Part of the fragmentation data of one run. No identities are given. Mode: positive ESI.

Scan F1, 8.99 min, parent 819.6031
        mz  intensity
=====================
  116.9686          5
  184.0738         33
  185.0778          6
  186.0790          2
  195.0366        100
  634.5808          4
  761.5872          5
  802.6716          1
  817.0572          1

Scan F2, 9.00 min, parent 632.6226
        mz  intensity
=====================
  252.2687          4
  264.2692         37
  282.2803          5
  368.3836          3
  602.6163          2
  608.5605          1
  614.6212         11
  630.6119          1
  632.6315        100

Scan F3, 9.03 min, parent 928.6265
        mz  intensity
=====================
  184.0734          8
  825.5632          5
  868.6047         22
  870.6904        100
  928.6252          8

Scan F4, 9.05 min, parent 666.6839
        mz  intensity
=====================
   59.0624         19
  311.2893         12
  367.3127          7
  381.2958          8
  395.3532         11
  630.6047          8
  631.5660         13
  648.6060          9
  649.5714          7
  666.6884        100

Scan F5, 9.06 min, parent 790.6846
        mz  intensity
=====================
  100.1127          5
  184.0732         27
  185.0761          5
  186.0768          1
  352.2868          2
  596.5970          2
  605.5487        100
  675.6284          4
  732.5437          2
  755.6135          1

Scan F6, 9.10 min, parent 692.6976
        mz  intensity
=====================
   59.0632         20
  184.0714          1
  577.5220         43
  577.5870          1
  616.6347          1
  634.6561          3
  647.4547          3
  675.4991          1
  690.4698          1
  692.7023        100

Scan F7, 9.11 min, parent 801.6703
        mz  intensity
=====================
   59.0633          2
  184.0730         22
  264.2699          2
  591.5930          1
  602.5934          1
  603.5898          5
  620.5965          2
  621.5980          5
  783.6581         16
  801.6754        100

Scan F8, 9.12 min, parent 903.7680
        mz  intensity
=====================
  184.0739          9
  185.0775          1
  588.5146          1
  603.5348          1
  604.5331          2
  718.6757          5
  842.9518          1
  844.6833          7
  845.6814        100
  868.7457         12

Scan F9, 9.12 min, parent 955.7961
        mz  intensity
=====================
   59.0613          3
  184.0749          7
  761.5900         19
  836.6348          5
  872.7034         14
  872.7353          4
  895.6935         40
  896.6951          5
  897.7093         70
  955.7911        100

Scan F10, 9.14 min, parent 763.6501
        mz  intensity
=====================
   59.0623         69
  184.0730         87
  185.0767         24
  310.3102        100
  339.2896         93
  547.4649          8
  575.5150         25
  578.5161         22
  746.5659         75
  746.6173         15

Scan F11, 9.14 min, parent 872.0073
        mz  intensity
=====================
  124.9997          4
  184.0737        100
  185.0765          6
  608.4628          2
  846.6883          1
  847.6983          2
  868.6702          1
  868.9009          2
  869.6768          2
  869.9152          6

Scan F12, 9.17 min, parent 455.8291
        mz  intensity
=====================
   86.0964          2
  163.0147          3
  321.2106        100
  322.2127          2
  339.2215          8
  407.3197         20
  425.3286          1
  445.2603          2
  455.8312         32

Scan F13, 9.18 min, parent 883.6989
        mz  intensity
=====================
  184.0734         12
  689.6400          2
  711.6226          8
  835.6163         14
  836.6166          1
  872.7054        100
  873.7094          6
  874.7089          2
  875.7127          2
  883.6976         15

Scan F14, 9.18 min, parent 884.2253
        mz  intensity
=====================
  146.9824          2
  184.0736         22
  689.6376          3
  711.6253         10
  712.6265          7
  835.6140         14
  836.6180         11
  872.7070        100
  873.7096         88
  874.7187          3

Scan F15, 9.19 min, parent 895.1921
        mz  intensity
=====================
  146.9819         11
  184.0729          6
  689.6427         27
  690.6454          6
  711.6223         79
  712.6264         26
  835.6159        100
  836.6176         46
  873.7146          5
  895.1920         29

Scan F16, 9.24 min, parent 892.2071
        mz  intensity
=====================
  504.3449         48
  574.4906         31
  575.5015         19
  576.5052         28
  590.4542         45
  591.4581         19
  602.5217         33
  708.0030         21
  856.7426        100
  872.7080         20

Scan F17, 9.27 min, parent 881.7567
        mz  intensity
=====================
  184.0735         15
  599.5010          2
  698.6140          1
  822.6041          2
  872.7071        100
  873.7100         95
  874.7128          2
  881.7513         35

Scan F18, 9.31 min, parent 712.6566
        mz  intensity
=====================
  409.3321         35
  410.3339         62
  411.3427         76
  412.3510         50
  413.3539         52
  438.3680         22
  439.3719         28
  579.5239         37
  606.5510         28
  607.5556        100

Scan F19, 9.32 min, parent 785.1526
        mz  intensity
=====================
  321.2111          6
  322.2081          3
  337.2417          9
  504.3427          9
  505.3521          3
  590.4542         27
  591.4590         12
  696.5900         10
  697.5952          6
  785.1495        100

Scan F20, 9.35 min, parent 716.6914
        mz  intensity
=====================
   59.0631         31
  339.2861          8
  378.2736          3
  575.5012          3
  575.5400          2
  601.5224          5
  609.2543          2
  698.5769          1
  699.5919          1
  716.6897        100

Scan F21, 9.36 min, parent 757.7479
        mz  intensity
=====================
  100.1138         32
  184.0741          9
  264.2639          6
  337.2403          8
  338.2340          8
  577.5652          6
  675.5869         26
  697.5818         19
  739.6255         25
  757.7446        100

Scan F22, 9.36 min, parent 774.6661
        mz  intensity
=====================
  184.0737         24
  475.3793         19
  477.3944         25
  503.4045         16
  573.4846         46
  575.5019         16
  587.5021         15
  601.5183         32
  603.5309        100
  756.7186         19

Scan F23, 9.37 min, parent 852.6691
        mz  intensity
=====================
  195.0361         19
  535.4715          4
  561.4769          5
  563.5012          3
  577.5188         11
  658.6468          5
  711.6196          5
  810.5947          3
  817.7125          5
  852.6592        100

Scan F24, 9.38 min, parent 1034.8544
        mz  intensity
=====================
  572.5367          5
  574.5535          5
  590.5477          3
  592.5662          4
  873.7096          7
  894.6906         25
  974.6201          3
  974.6669          5
 1016.8383         80
 1034.8414        100

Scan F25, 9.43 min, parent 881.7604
        mz  intensity
=====================
  184.0725         15
  608.4980          3
  698.6085          3
  718.6747          3
  740.6605          3
  822.5966          5
  838.6374          4
  868.6772          3
  872.7074        100
  873.7111         92

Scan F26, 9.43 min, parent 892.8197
        mz  intensity
=====================
  339.2887          2
  575.5012        100
  577.5163         47
  593.5097          5
  601.5167         69
  603.5318         59
  619.5242          5
  839.7458          7
  857.7559         87
  875.7676         23

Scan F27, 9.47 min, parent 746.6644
        mz  intensity
=====================
  184.0731         42
  269.2241          7
  287.2406          7
  361.2675         10
  425.3988         86
  552.6021         11
  605.5469        100
  711.6189         21
  729.6344         39
  746.6675         42

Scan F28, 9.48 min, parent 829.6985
        mz  intensity
=====================
   59.0634         13
  184.0728          5
  264.2700          2
  602.5178          1
  631.6169          4
  649.6319          4
  688.6324          1
  811.6829         12
  812.6547          2
  829.6984        100

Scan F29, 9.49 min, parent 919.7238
        mz  intensity
=====================
  339.2887          2
  601.5171         37
  602.5208         73
  603.5324         17
  604.5372         31
  619.5264          2
  620.5321          4
  866.7677          7
  884.7742        100
  902.7858         16

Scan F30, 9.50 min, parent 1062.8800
        mz  intensity
=====================
  427.3051          9
  600.5687          7
  618.5802         19
  636.5904          6
  644.5938          5
  646.6148          3
  868.6877          7
 1044.8796        100
 1045.8749          5
 1062.8795         83

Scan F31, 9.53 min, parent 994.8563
        mz  intensity
=====================
  264.2682         10
  530.5236          4
  548.5367          9
  550.5514         11
  558.5573          3
  568.5637         22
  576.5691         11
  594.5757          3
  976.8488         93
  994.8555        100

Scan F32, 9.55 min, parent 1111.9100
        mz  intensity
=====================
  195.0373          5
  394.4026         16
  603.5331         35
  603.5912          5
  621.5968          7
  689.6441         12
 1058.8492         17
 1076.8964          6
 1093.8743        100
 1094.9030         57

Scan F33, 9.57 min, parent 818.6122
        mz  intensity
=====================
  184.0736         11
  185.0764          2
  521.4444          1
  599.5049          1
  624.6287          2
  633.5782          7
  760.5839          8
  783.6520          1
  801.6744          2
  818.6165        100

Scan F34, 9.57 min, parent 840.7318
        mz  intensity
=====================
  337.2726         16
  543.4393        100
  545.4555        100
  569.4552         47
  571.4707         41
  573.4855         35
  597.4856         72
  599.5018         78
  601.5177         55
  823.6769         91

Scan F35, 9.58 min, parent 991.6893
        mz  intensity
=====================
  116.9675          5
  152.9925          2
  195.0363        100
  797.6385          7
  797.6662          3
  894.7111          3
  909.7089         16
  931.6339          4
  956.6164          3
  991.6970         86

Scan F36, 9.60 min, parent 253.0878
        mz  intensity
=====================
   59.0637         45
   88.9384          3
  114.9536          3
  116.9688         78
  134.9788          6
  150.9592          1
  152.9897          3
  193.0031          2
  195.0373        100
  253.0906          9

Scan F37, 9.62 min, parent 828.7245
        mz  intensity
=====================
  337.2731         13
  531.4391         67
  533.4553         23
  557.4547         41
  573.4843        100
  599.5048         16
  630.6204         26
  648.6238         28
  810.6769         83
  811.6760         34

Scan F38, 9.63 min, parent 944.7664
        mz  intensity
=====================
  184.0730          8
  195.0372          3
  601.5208          4
  603.5243          3
  627.5269          3
  645.5430          2
  886.7225        100
  895.7256          3
  909.7872         15
  927.8002          3

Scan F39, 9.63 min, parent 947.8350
        mz  intensity
=====================
  339.2904          5
  603.5290          8
  604.5347         17
  630.5483         10
  632.5640          5
  648.5612         16
  889.7278         10
  912.8052         38
  930.8220         22
  947.8261        100

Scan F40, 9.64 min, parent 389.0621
        mz  intensity
=====================
  116.9686         30
  134.9787          4
  152.9898          2
  195.0366        100
  329.0059          1
  371.0555         18
  389.0659          5

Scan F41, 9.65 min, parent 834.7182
        mz  intensity
=====================
  535.4325          2
  547.4691          2
  549.4827          6
  561.4486          5
  575.4998        100
  577.5151         38
  601.5165          2
  603.5310         60
  817.6854          5
  834.7103         89

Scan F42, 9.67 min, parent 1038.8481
        mz  intensity
=====================
  239.2363          6
  383.2785          6
  401.2884         15
  594.5795         12
  602.5834         10
  612.5897         27
  620.5944         29
  638.6044         11
  844.6747         19
 1020.8743        100

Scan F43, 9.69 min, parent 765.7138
        mz  intensity
=====================
  465.3924         29
  466.3965         42
  468.4117         32
  491.4087         48
  492.4127         87
  549.4850         21
  550.4903         55
  576.5052         55
  577.5162         31
  578.5212        100

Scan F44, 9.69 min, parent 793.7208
        mz  intensity
=====================
  493.4155         85
  494.4225        100
  495.4311         85
  496.4320         68
  520.4395         54
  521.4467         48
  576.4995         73
  577.5079         73
  578.5098         86
  604.5256         80

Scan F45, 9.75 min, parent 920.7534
        mz  intensity
=====================
  491.3736          5
  575.4998         12
  601.5152         34
  603.5320        100
  605.5443         27
  620.5299          5
  621.5321          8
  775.6616          4
  885.7863         49
  903.7938         18

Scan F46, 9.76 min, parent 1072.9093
        mz  intensity
=====================
  262.2523          1
  264.2679          5
  427.3023          2
  610.5875          5
  612.6057          3
  628.5996         15
  630.6130          6
  646.6116          3
 1054.8950        100
 1072.9025         71

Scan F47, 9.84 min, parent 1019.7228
        mz  intensity
=====================
  116.9683          6
  134.9772          1
  195.0363        100
 1019.7188         69

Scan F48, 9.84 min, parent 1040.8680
        mz  intensity
=====================
  427.3034         14
  429.3200         15
  594.5783          6
  612.5904         13
  622.6088         48
  640.6201        100
  846.6814         37
 1005.8779          8
 1022.8798         46
 1023.8869         10

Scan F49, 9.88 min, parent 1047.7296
        mz  intensity
=====================
  116.9688          6
  195.0359        100
  196.0401         19
  264.2692         12
  265.2720          6
  602.5869         18
  603.5892         29
  605.6028          7
  621.6024          7
 1029.8853          6

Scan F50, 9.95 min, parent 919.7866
        mz  intensity
=====================
  573.4847         65
  574.4885        100
  602.5200         23
  603.5325         22
  604.5345         40
  619.5225         21
  620.5298         38
  646.4875         17
  648.4998         22
  902.7231         55

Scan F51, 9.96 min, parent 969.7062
        mz  intensity
=====================
  116.9678          4
  195.0361        100
  622.4861          3
  623.4978         10
  624.5059         20
  647.4966          2
  648.4968          6
  696.5011          3
  934.7906          3
  952.7460          5

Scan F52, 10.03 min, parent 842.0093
        mz  intensity
=====================
  184.0735        100
  544.5392         24
  545.4563         29
  569.4636         10
  574.4793         11
  575.4733         25
  575.5035         16
  599.4970         18
  825.6814         34
  839.0275         25

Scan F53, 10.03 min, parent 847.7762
        mz  intensity
=====================
  548.4713         75
  549.4764        100
  550.4815         89
  573.4783         48
  574.4847         78
  575.4920         91
  576.4960         93
  601.5069         42
  602.5119         53
  830.7181         86

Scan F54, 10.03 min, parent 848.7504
        mz  intensity
=====================
  548.4697          7
  549.4760         11
  550.4775         14
  551.4879          8
  574.4817          8
  575.4891         12
  576.4966         10
  577.5001          9
  831.7181         11
  848.7452        100

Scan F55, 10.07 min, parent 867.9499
        mz  intensity
=====================
  523.4812         48
  564.7919         38
  578.5190        100
  579.5273         83
  594.5091         48
  595.4744         52
  600.5045         65
  850.6832         69
  850.7342         54
  853.7107         54

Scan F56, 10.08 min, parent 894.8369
        mz  intensity
=====================
  311.2386         13
  549.4857        100
  573.4853         14
  575.5004          9
  595.4670          7
  597.4858          9
  621.4864         32
  623.5015         32
  649.5164          7
  877.7238         23

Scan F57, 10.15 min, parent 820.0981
        mz  intensity
=====================
  263.2370          3
  521.4554         50
  523.4709         57
  547.4705        100
  549.4863         91
  575.5022         90
  577.5178         11
  603.5330         14
  803.7090          6
  818.1087          2

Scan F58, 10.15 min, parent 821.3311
        mz  intensity
=====================
  521.4549         48
  522.4587         30
  523.4699         58
  524.4735         35
  547.4692        100
  548.4731         63
  549.4849         87
  550.4882         54
  575.5005         88
  576.5044         60

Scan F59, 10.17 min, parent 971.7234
        mz  intensity
=====================
  195.0350        100
  575.4816         21
  625.5191         16
  626.5128         23
  698.5173         16
  872.7131         32
  911.7252         16
  954.6593         15
  954.7606         18
  971.7227         98

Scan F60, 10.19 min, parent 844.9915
        mz  intensity
=====================
  184.0739         61
  545.4559         32
  547.4711         98
  571.4725         44
  573.4849        100
  575.5022         31
  577.5166         60
  599.4991         36
  601.5191         20
  827.7043         34

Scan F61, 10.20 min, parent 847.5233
        mz  intensity
=====================
  547.4711         51
  548.4739         63
  549.4854         79
  550.4880         84
  573.4856         77
  574.4885         93
  575.5002         89
  576.5029        100
  602.5207         58
  830.7277         37

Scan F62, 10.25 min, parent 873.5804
        mz  intensity
=====================
  573.4847         61
  574.4877         73
  575.4984         97
  576.5014        100
  578.5185         24
  599.5001         68
  600.5031         85
  601.5162         56
  602.5182         74
  856.7407         85

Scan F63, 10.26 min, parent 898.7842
        mz  intensity
=====================
  263.2365         13
  337.2731          9
  339.2890          9
  599.4966         83
  601.5118        100
  603.5253         26
  863.7435         17
  881.7490         93
  895.8990          8
  898.7745         63

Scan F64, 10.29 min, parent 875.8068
        mz  intensity
=====================
  575.4955         54
  576.5023         84
  577.5093        100
  578.5129         84
  600.5048         28
  601.5092         61
  602.5151         68
  603.5237         35
  604.5271         31
  858.7508         68

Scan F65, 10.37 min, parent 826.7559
        mz  intensity
=====================
  525.4752          6
  526.4821          6
  550.4886          7
  551.4933         15
  552.4988         25
  553.4996         17
  555.5093          6
  580.5283          8
  581.5367          6
  826.7608        100

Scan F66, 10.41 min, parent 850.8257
        mz  intensity
=====================
  549.4856         10
  550.4892         32
  551.4949         40
  552.5049         32
  553.5083         32
  575.5007         27
  576.5046         88
  577.5078        100
  578.5189         27
  579.5234         32

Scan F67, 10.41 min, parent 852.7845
        mz  intensity
=====================
  551.4933          6
  552.5000         10
  553.5072         10
  554.5133          7
  576.5037         10
  577.5095         20
  578.5103         25
  579.5129         24
  580.5285          6
  852.7789        100

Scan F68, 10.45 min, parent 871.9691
        mz  intensity
=====================
  184.0735         45
  572.4675         19
  573.4856         54
  574.4914        100
  575.5026         28
  576.5020         19
  598.4952         20
  599.5021         36
  600.5056         53
  854.7230         56

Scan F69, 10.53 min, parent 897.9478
        mz  intensity
=====================
  575.4998         14
  589.5150         23
  591.5316         16
  598.4905         20
  599.5009         51
  600.5051        100
  601.5172         32
  602.5223         23
  603.5340         18
  880.7386         56

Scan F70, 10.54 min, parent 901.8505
        mz  intensity
=====================
  578.5197          8
  599.5011         13
  600.5043         23
  601.5134         80
  602.5167        100
  603.5299         58
  604.5320         72
  628.5353          9
  866.7641         10
  884.7714         60

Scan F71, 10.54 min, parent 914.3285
        mz  intensity
=====================
  589.5195          6
  599.5001          3
  601.5165         80
  603.5291          9
  615.5320        100
  617.5474         74
  629.5449          7
  897.7867         22
  905.7550          4
  914.3231          6

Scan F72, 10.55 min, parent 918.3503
        mz  intensity
=====================
   59.0630          9
  603.5256          5
  612.8860          7
  613.8876         81
  614.8980          8
  617.5406          8
  618.5464         10
  619.5496          7
  620.5594          6
  918.3439        100

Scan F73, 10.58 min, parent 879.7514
        mz  intensity
=====================
  265.2545          2
  577.5150         17
  578.5209         61
  579.5242        100
  580.5273         76
  603.5312          8
  604.5372         32
  605.5406         62
  606.5435         52
  862.7818          7

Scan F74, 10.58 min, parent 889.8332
        mz  intensity
=====================
  589.5178         52
  590.5213        100
  591.5308         27
  592.5361         51
  601.5166         23
  602.5219         51
  603.5348         19
  604.5363         42
  616.5344         11
  872.7731         18

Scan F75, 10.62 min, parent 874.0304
        mz  intensity
=====================
  184.0732         35
  573.4861         22
  574.4907         43
  575.5005         57
  576.5025        100
  599.5057         23
  600.5026         40
  601.5181         29
  602.5209         44
  856.7505         30

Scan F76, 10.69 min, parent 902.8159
        mz  intensity
=====================
  265.2523          9
  601.5136         50
  603.5281        100
  604.5651          9
  605.1400         11
  605.3312         10
  605.5419         36
  629.5476         12
  885.7849         35
  902.8071         55

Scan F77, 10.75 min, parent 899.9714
        mz  intensity
=====================
  577.5142          3
  578.5227          4
  599.5030         37
  600.5065         73
  601.5185         56
  602.5215        100
  603.5320          8
  604.5361          8
  864.7507          5
  882.7610         48

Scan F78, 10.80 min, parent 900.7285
        mz  intensity
=====================
  263.2371          4
  265.2531          4
  339.2892          5
  599.5001          8
  600.5051          4
  601.5142        100
  602.5246          6
  603.5292         73
  865.7609          5
  883.7703         32

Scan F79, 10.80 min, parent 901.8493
        mz  intensity
=====================
  263.2376          3
  339.2909          3
  600.5068          5
  601.5180         71
  602.5208        100
  603.5341         43
  604.5364         68
  866.7662          4
  884.7772         29
  898.9064          3

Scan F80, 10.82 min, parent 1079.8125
        mz  intensity
=====================
  116.9682          4
  193.0199          1
  195.0361         81
  196.0410          2
  883.7652          2
  884.7459          2
  885.7693         10
  921.7853          1
 1079.8082        100

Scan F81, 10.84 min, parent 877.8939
        mz  intensity
=====================
  575.5023          5
  576.5052         10
  577.5164         69
  578.5195        100
  579.5300          6
  580.5316          6
  603.5322         42
  604.5357         78
  606.5496          3
  860.7738          7

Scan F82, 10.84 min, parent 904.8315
        mz  intensity
=====================
  265.2528          8
  577.5152         32
  603.5282         96
  604.5490         11
  605.5429        100
  607.1580         10
  607.5435         10
  631.5613         32
  887.8013         21
  904.8225         53

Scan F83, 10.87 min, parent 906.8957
        mz  intensity
=====================
  578.5220          9
  579.5248          9
  603.5337         35
  604.5355         80
  605.5402         97
  606.5498        100
  607.5530         99
  632.5690          8
  633.5717         11
  889.8100         13

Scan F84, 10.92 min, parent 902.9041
        mz  intensity
=====================
  265.2525          7
  339.2893          5
  601.5162         34
  602.5209         23
  603.5292        100
  604.5485         15
  605.1422          7
  605.5417         34
  629.5485          6
  885.7840         23

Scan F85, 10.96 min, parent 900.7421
        mz  intensity
=====================
  263.2376          6
  265.2529          6
  339.2894          6
  599.5020         11
  600.5057          6
  601.5144        100
  602.5301          9
  603.5290         74
  865.7610          7
  883.7702         42

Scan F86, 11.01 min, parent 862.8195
        mz  intensity
=====================
  561.5203          5
  563.5340        100
  565.5518         21
  575.5013         11
  577.5167         21
  589.5483         60
  591.5616          8
  603.5321         15
  845.7909         15

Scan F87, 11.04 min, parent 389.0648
        mz  intensity
=====================
  116.9688         31
  134.9792          4
  152.9890          2
  195.0368        100
  329.0088          1
  371.0559         18
  389.0663          5

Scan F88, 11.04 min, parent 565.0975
        mz  intensity
=====================
  116.9671          3
  195.0363         28
  268.9495          3
  295.0039          1
  310.9978          6
  329.0070         16
  353.0432          3
  371.0541        100

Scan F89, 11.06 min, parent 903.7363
        mz  intensity
=====================
  265.2525          5
  601.5157         14
  602.5196         27
  603.5289         83
  604.5321        100
  605.5480         16
  606.5471         25
  630.5502          4
  886.7869         20
  900.9119          4

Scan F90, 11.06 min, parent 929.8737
        mz  intensity
=====================
  601.5160         24
  602.5217         41
  603.5312         23
  604.5349         39
  628.5342         10
  629.5475         53
  630.5519        100
  631.5620         23
  632.5674         41
  912.8054         30

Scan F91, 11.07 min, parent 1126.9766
        mz  intensity
=====================
  237.0822         11
  573.4811          9
  575.5045         11
  599.5010          7
  601.5121          8
  827.7073         13
  829.7225          7
  853.7214         37
  855.7397          9
 1126.9841        100

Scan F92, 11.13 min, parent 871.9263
        mz  intensity
=====================
  572.4736         16
  573.4852         52
  574.4890        100
  574.5630         22
  575.5006         18
  576.5040         27
  598.4898         22
  599.5016         30
  600.5054         64
  854.7291         65

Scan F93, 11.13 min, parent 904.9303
        mz  intensity
=====================
  265.2531          4
  577.5170         11
  602.5202          9
  603.5296         75
  604.5345         64
  605.5416        100
  606.5549          9
  607.5545         12
  631.5616         11
  887.7963         14

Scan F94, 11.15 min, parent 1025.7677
        mz  intensity
=====================
   59.0630          2
  116.9690          5
  195.0362        100
 1025.7675         71

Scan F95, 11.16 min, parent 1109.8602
        mz  intensity
=====================
  116.9673          5
  134.9778          2
  195.0360         97
  196.0369          2
  237.0845          4
  253.0898         25
  827.7051          2
  873.6982          7
 1092.0601          3
 1109.8573        100

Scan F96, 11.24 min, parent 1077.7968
        mz  intensity
=====================
  116.9683          5
  195.0359        100
  196.0399          1
  882.7535          3
  883.7618         16
 1077.8015         85

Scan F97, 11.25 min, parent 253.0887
        mz  intensity
=====================
   59.0634         43
   88.9376          3
  114.9521          3
  116.9685         75
  134.9796          6
  152.9897          3
  193.0041          1
  195.0367        100
  253.0915          9

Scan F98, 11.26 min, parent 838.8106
        mz  intensity
=====================
  537.5246         15
  538.5012          4
  539.4943          2
  551.5025         14
  564.5105          9
  565.5538        100
  578.5190          3
  579.5315          8
  593.5834          8
  821.7892          9

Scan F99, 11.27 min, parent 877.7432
        mz  intensity
=====================
  575.5013          9
  576.5052         18
  577.5143         81
  578.5174        100
  579.5279          9
  580.5314         11
  603.5307         64
  604.5338         85
  606.5485          7
  860.7742         13

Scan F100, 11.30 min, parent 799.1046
        mz  intensity
=====================
  217.0181         62
  393.0335          3
  409.7433          1
  411.0465        100
  524.4751          1
  525.4769          1
  587.0524          3
  605.0767         27
  781.0753          3
  799.0961         13

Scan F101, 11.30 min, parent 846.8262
        mz  intensity
=====================
  547.4704         43
  547.5441         10
  549.4871         71
  549.5561         18
  573.4866         77
  573.5559         11
  575.5020        100
  575.5701          6
  601.5179         30
  829.7245         15

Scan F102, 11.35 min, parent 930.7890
        mz  intensity
=====================
  601.5160          6
  602.5185          4
  603.5324         60
  604.5361          4
  605.5427         10
  629.5464         16
  630.5516         10
  631.5629        100
  633.5762         12
  913.8160         11

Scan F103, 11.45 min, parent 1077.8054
        mz  intensity
=====================
  116.9687          5
  195.0365        100
  217.0199          1
  882.7537          4
  883.7614         27
 1077.8009         95

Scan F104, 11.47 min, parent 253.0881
        mz  intensity
=====================
   59.0631         44
   88.9375          3
  114.9524          3
  116.9685         79
  134.9787          6
  152.9892          3
  193.0031          2
  195.0363        100
  253.0894         11

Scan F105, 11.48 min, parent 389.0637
        mz  intensity
=====================
  116.9684         29
  134.9787          5
  152.9895          2
  195.0364        100
  329.0074          1
  371.0539         18
  389.0643          6

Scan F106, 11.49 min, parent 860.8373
        mz  intensity
=====================
  561.4850          8
  561.5597         73
  563.5735         40
  575.5024         14
  587.5035          9
  587.5737         24
  589.5221          7
  589.5894         10
  601.5194          8
  860.8339        100

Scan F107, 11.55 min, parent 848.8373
        mz  intensity
=====================
  263.2370          2
  549.4866         50
  549.5515          6
  551.5021         43
  575.5010        100
  575.5701          5
  577.5169         47
  603.5336         12
  831.7397          5
  846.0438          2

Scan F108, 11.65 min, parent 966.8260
        mz  intensity
=====================
   59.0629          3
  621.6173          2
  881.7559         82
  883.7489          3
  884.7686         45
  906.7509          5
  908.7745         29
  922.7473          3
  949.8448          2
  966.8347        100

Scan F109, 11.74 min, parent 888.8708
        mz  intensity
=====================
  575.5016         10
  589.5190         86
  589.5870        100
  591.5331         54
  591.6028         10
  601.5175         49
  603.5332         50
  615.5347         10
  617.6203         17
  871.7800         18

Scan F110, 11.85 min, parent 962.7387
        mz  intensity
=====================
  577.5163         24
  603.5334         25
  604.5351         17
  605.5469         58
  662.6140         18
  663.6161         34
  689.6386         23
  877.7225         18
  880.7412        100
  962.7277         77

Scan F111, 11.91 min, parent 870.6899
        mz  intensity
=====================
  184.0738         46
  571.4718         14
  573.4861        100
  575.5012         23
  597.4882         16
  599.5027         61
  601.5093          8
  685.6125         18
  853.7277         41
  867.9644          4

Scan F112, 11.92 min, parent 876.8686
        mz  intensity
=====================
  265.2529          4
  575.5026         16
  576.5063          4
  577.5154        100
  579.5299         12
  602.5206          3
  603.5317         83
  605.5462          6
  859.7713          7
  873.9825          3

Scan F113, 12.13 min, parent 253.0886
        mz  intensity
=====================
   59.0630         45
   88.9375          3
  114.9520          2
  116.9685         77
  134.9783          6
  150.9555          1
  152.9887          3
  193.0024          2
  195.0359        100
  253.0890         10

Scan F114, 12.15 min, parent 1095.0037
        mz  intensity
=====================
  237.0819          2
  599.5013         14
  601.5189          1
  795.7240          5
  797.7349         24
  799.7538          3
  879.7348          4
  900.7501          5
 1077.9769         10
 1095.0001        100

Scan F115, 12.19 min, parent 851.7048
        mz  intensity
=====================
  549.4812          1
  550.4871          3
  551.5005         23
  552.5049         39
  576.5085          2
  577.5163         52
  578.5209        100
  579.5263          2
  580.5327          2
  834.7587          2

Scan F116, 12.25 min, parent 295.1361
        mz  intensity
=====================
   59.0628          2
   88.9373          1
  114.9529          2
  116.9684         58
  134.9783          7
  152.9900          3
  195.0362        100
  196.0401          4
  237.0837         98
  295.1384          4

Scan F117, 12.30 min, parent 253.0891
        mz  intensity
=====================
   59.0630         44
   88.9375          3
  114.9523          3
  116.9684         75
  134.9791          6
  150.9564          1
  152.9896          3
  193.0032          2
  195.0365        100
  253.0892         11

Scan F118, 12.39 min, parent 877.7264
        mz  intensity
=====================
  575.5020          3
  576.5053          6
  577.5168         56
  578.5209        100
  579.5276          3
  580.5337          4
  603.5322         31
  604.5365         66
  606.5495          2
  860.7753          5

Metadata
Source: Mus musculus
Run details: method: QTOF positive mode; genotype: wild type; time: 36 weeks of age; material: sciatic nerve; treatment: high-fat diet (54% kcal lard); strain: BL6 (C57BL/6J)
Data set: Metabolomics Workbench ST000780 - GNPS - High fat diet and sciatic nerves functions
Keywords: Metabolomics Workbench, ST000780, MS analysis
